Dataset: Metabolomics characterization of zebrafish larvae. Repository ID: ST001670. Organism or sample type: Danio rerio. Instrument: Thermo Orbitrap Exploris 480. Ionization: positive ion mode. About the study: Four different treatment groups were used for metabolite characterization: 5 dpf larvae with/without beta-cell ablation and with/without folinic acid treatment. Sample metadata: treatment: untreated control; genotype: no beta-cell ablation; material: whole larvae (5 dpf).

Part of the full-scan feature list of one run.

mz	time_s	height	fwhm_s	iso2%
387.139	135	8.8e5	6	-
417.336	136	1.4e7	6	5
470.384	136	9.5e6	6	5
399.326	136	3.0e6	6	4
311.186	136	1.3e6	5	-
325.201	136	1.3e6	7	-
435.347	136	9.1e5	6	-
550.341	137	4.5e7	6	7
267.196	137	1.7e6	7	-
399.251	138	1.5e6	7	-
285.123	139	6.6e6	5	2
166.086	139	1.5e6	7	-
302.233	140	9.7e5	8	-
404.220	140	8.7e5	7	-
249.206	141	9.5e6	7	1
228.196	141	6.8e6	7	-
387.193	141	4.9e6	7	-
266.233	141	3.0e6	7	9
296.258	141	2.7e6	8	-
208.097	142	2.1e7	5	1
880.512	142	1.0e7	8	-
162.055	142	7.2e6	5	-
225.123	142	5.4e6	6	-
180.065	142	2.0e6	5	-
214.180	143	1.9e6	6	-
488.358	143	1.0e6	7	-
330.058	143	9.2e5	5	-
444.332	143	8.6e5	7	-
274.165	143	8.5e5	6	-
532.385	144	1.2e6	7	7
223.064	144	9.1e5	12	-
882.525	144	4.3e6	7	-
576.411	144	1.0e6	7	-
200.164	145	1.0e6	5	-
81.045	147	2.0e6	39	-
186.149	148	9.9e5	9	-
171.149	149	2.4e6	9	-
153.048	150	3.8e8	5	5
94.065	150	5.0e6	3	-
136.021	150	2.8e6	5	5
154.048	150	2.0e6	5	67
169.043	150	2.0e6	5	5
834.528	150	1.7e6	7	-
154.045	150	1.4e6	5	8
352.321	150	1.2e6	9	-
185.020	150	2.0e6	5	9
468.390	150	1.3e6	7	-
424.363	150	1.2e6	7	-
384.296	150	9.8e5	5	-
808.512	151	4.2e6	7	18
216.196	151	1.8e6	5	-
81.045	151	1.6e6	5	-
367.011	152	4.4e6	11	53
172.133	152	2.2e6	7	-
455.051	152	9.1e5	4	-
835.531	152	8.7e5	7	-
303.010	152	4.0e6	5	8
320.037	152	2.3e6	5	8
364.187	152	1.7e6	5	-
223.054	152	1.6e6	5	7
512.416	152	1.3e6	8	7
556.442	152	1.2e6	7	6
600.469	152	1.1e6	7	-
94.065	153	2.2e6	3	-
623.504	154	2.5e6	7	-
874.544	154	2.2e6	6	-
309.227	154	2.1e6	5	-
269.086	154	2.0e6	5	-
358.089	154	1.3e6	5	7
326.254	154	8.5e5	5	-
597.488	154	1.1e6	6	-
153.051	156	1.1e6	3	-
760.585	156	2.2e6	6	20
554.176	156	1.3e6	11	33
255.997	156	1.1e6	18	-
282.279	157	4.1e6	7	2
81.045	157	2.0e6	7	-
251.185	157	1.5e6	6	-
137.071	157	9.3e5	5	-
188.082	157	9.1e5	5	-
448.111	158	7.6e6	5	9
371.101	158	9.9e5	11	-
734.570	159	2.1e6	6	11
563.171	159	2.0e6	5	7
876.558	159	8.6e5	9	-
172.072	160	2.4e8	5	1
173.069	160	2.3e6	5	-
128.045	160	1.5e6	5	-
228.196	161	3.5e6	5	-
198.053	161	1.7e6	5	-
226.180	162	6.4e6	3	-
244.191	162	6.3e6	3	-
625.519	162	3.5e6	9	-
181.026	162	2.9e6	5	-
81.045	162	1.9e6	14	-
885.549	162	1.7e6	10	-
230.102	162	1.5e6	5	-
172.063	162	1.4e6	5	-
386.117	163	1.3e6	4	-
169.043	163	1.2e6	5	-
